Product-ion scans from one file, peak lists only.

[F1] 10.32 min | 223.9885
102.9483 6
125.9644 4
137.9643 7
142.9671 5
153.9593 26
155.9749 49
156.9828 12
159.9460 8
174.9935 5
177.9566 38
178.9910 4
182.9620 8
200.9727 100

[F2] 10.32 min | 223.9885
102.9482 7
125.9644 4
137.9643 7
142.9672 5
153.9593 26
155.9749 50
156.9828 12
159.9460 8
174.9934 5
177.9566 38
182.9621 7
200.9726 100

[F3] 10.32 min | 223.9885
153.9593 26
155.9749 44
156.9828 13
159.9461 7
177.9567 36
200.9727 100

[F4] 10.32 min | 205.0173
109.0227 7
110.0202 100
111.0203 59
112.0179 23
113.0167 3
138.9955 6
141.9587 4
144.9823 2
163.9907 5
169.9775 3
172.9565 4
182.9854 26
184.9857 7
186.9811 3
205.0173 10

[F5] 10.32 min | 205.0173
72.9371 4
113.9638 100
131.9744 45
154.9904 22

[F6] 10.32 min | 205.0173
113.9639 100
131.9745 45
154.9904 25

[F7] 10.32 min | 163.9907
72.9372 25
90.9478 11
113.9638 100
131.9745 45
154.9904 10

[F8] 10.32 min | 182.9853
56.9425 11
72.9372 82
88.9321 8
89.9399 6
90.9478 25
99.9481 5
106.9426 5
107.9505 5
108.9584 3
112.9559 2
113.9638 100
118.9675 13
124.9533 2
125.9611 4
130.9666 10
131.9744 32
141.9588 50
141.9834 5
148.9772 13
150.9569 4
154.9903 5
155.9748 2
159.9693 46
182.9852 6

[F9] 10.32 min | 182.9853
56.9425 11
72.9372 79
88.9321 8
89.9399 6
90.9477 27
99.9480 5
106.9426 5
107.9504 5
108.9584 3
112.9559 2
113.9637 100
124.9533 2
125.9611 4
130.9666 11
131.9743 34
141.9588 49
148.9771 13
150.9563 2
154.9903 6
159.9693 47
182.9853 6

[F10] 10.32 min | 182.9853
56.9425 11
72.9372 74
88.9321 7
89.9399 5
90.9478 34
99.9481 6
106.9427 6
107.9505 5
108.9584 5
113.9638 100
118.9675 6
124.9534 3
125.9612 5
130.9666 10
131.9744 41
141.9589 46
148.9772 16
150.9567 4
154.9903 7
155.9748 4
159.9693 53
177.9568 3
182.9853 8

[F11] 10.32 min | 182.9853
56.9425 7
72.9372 76
88.9321 7
89.9399 5
90.9478 31
99.9481 5
106.9427 6
107.9505 5
108.9584 6
113.9638 100
125.9612 5
130.9666 10
131.9744 40
141.9589 52
148.9772 15
154.9904 5
155.9749 8
159.9694 58
177.9565 5
182.9855 7

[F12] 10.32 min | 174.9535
84.9598 4
92.9006 5
92.9041 6
116.9720 5
133.9298 51
151.9401 100
169.9511 10
174.9562 12

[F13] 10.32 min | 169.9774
88.9686 13
128.9509 100
146.9616 83
169.9776 12

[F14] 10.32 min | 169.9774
128.9509 100
146.9616 87

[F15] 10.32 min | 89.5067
72.9372 41
87.0042 100

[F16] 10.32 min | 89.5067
72.9372 36
87.0042 100

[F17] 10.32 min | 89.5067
72.9372 38
87.0042 100

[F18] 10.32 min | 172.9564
90.9033 27
108.9137 3
131.9299 53
149.9405 100
167.9510 6
172.9565 12

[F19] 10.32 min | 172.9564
90.9033 25
108.9137 4
131.9300 52
149.9406 100
167.9511 6
172.9566 11

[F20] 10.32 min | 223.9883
109.0225 6
110.0201 100
111.0201 63
112.0178 26
113.0166 4
138.9954 6
144.9821 3
163.9905 5
169.9773 3
172.9564 8
174.9533 2
182.9852 24
184.9854 8
186.9809 3
205.0171 10
207.0174 6
209.0129 2
213.9828 4
223.9883 4

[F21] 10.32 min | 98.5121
56.9651 100
57.9351 56

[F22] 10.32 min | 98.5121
56.9651 100
87.0041 16

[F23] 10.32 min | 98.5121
56.9425 100

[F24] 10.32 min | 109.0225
86.0065 100
86.5057 78

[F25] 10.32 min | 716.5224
55.0546 3
67.0544 6
69.0700 8
81.0700 7
83.0856 6
93.0700 3
95.0856 7
97.1012 3
109.1013 3
121.1013 4
135.1169 3
575.5039 100
716.5192 26

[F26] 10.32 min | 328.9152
109.0227 7
110.0202 100
111.0203 59
112.0179 23
113.0167 3
138.9955 6
141.9587 4
144.9823 2
163.9907 5
169.9775 3
182.9854 26
184.9857 7
186.9811 3
205.0173 10
207.0177 5
223.9885 3

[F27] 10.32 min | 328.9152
208.8833 24
226.8938 27
236.8781 12
246.8624 6
254.8886 11
264.8732 100
282.8838 59
287.8889 14
305.9024 6

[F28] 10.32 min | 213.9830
90.9033 9
131.9300 46
149.9406 100
172.9566 21

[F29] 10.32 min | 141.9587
55.9347 5
56.9425 44
59.9305 3
72.9372 100
74.9528 3
88.9321 7
89.9399 4
90.9478 48
99.9481 5
106.9427 6
107.9506 4
108.9584 8
113.9638 88
118.9427 4
118.9675 17
124.9533 3
125.9611 5
130.9666 9
131.9744 34
136.9534 4

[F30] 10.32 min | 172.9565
90.9034 26
108.9138 3
131.9300 53
149.9406 100
167.9512 6
172.9566 12

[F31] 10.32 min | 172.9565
90.9033 25
108.9138 3
131.9300 52
149.9406 100
167.9512 6
172.9566 12

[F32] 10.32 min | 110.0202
77.9989 13
87.0042 100
96.0094 12
98.5120 9

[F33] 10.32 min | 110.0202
77.9989 13
87.0042 100
87.5055 5
96.0094 14
98.5122 10

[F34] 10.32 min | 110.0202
77.9988 11
87.0042 100
96.0094 11
98.5122 11

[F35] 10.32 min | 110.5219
77.9989 8
78.9989 3
87.0042 54
88.0044 100
96.0095 6
97.0097 57
106.0150 3

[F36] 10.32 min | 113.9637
72.9372 100
90.9478 42
91.0007 6
108.9584 6
113.9638 17

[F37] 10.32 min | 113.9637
72.9372 100
90.9478 42
108.9584 7
113.9638 17

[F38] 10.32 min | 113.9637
72.9372 100
90.9478 44
108.9584 7
113.9639 18

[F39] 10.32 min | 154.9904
109.0227 7
110.0202 100
111.0203 59
112.0179 23
113.0167 3
113.9637 7
138.9955 5
139.9881 31
141.9835 12
144.9823 3
154.9904 29

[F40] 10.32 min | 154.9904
72.9372 46
90.9478 11
113.9639 100
131.9745 32
154.9904 4

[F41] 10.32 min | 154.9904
72.9372 49
90.9478 14
113.9638 100
131.9744 36
154.9903 5

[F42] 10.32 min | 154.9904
72.9372 47
90.9478 16
108.9584 2
113.9638 100
131.9744 41
154.9904 6

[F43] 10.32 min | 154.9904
72.9372 46
90.9478 18
108.9584 2
113.9638 100
131.9744 43
154.9904 5

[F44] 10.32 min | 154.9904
72.9372 47
90.9478 16
108.9584 2
113.9638 100
131.9745 40
154.9904 5

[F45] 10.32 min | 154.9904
72.9372 47
90.9478 19
108.9584 3
113.9638 100
131.9744 44
154.9904 4

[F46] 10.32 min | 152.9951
70.9419 44
88.9524 17
111.9685 100
129.9791 45
130.0167 21

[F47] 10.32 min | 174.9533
92.9005 7
92.9038 4
116.9719 4
133.9293 44
151.9396 100
169.9506 10
174.9556 12

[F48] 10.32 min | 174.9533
84.9597 6
92.9005 7
92.9039 4
116.9719 5
133.9293 43
151.9396 100
169.9506 10
174.9556 11

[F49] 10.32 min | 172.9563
90.9032 25
108.9136 4
122.0192 4
131.9299 47
149.9405 100
150.0141 7
167.9509 7
172.9564 10

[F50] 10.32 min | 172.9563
90.9032 24
122.0192 21
131.9299 46
132.0036 11
149.9405 100
150.0142 47
167.9510 7
172.9565 9

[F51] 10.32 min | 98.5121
56.9650 100
87.0041 14
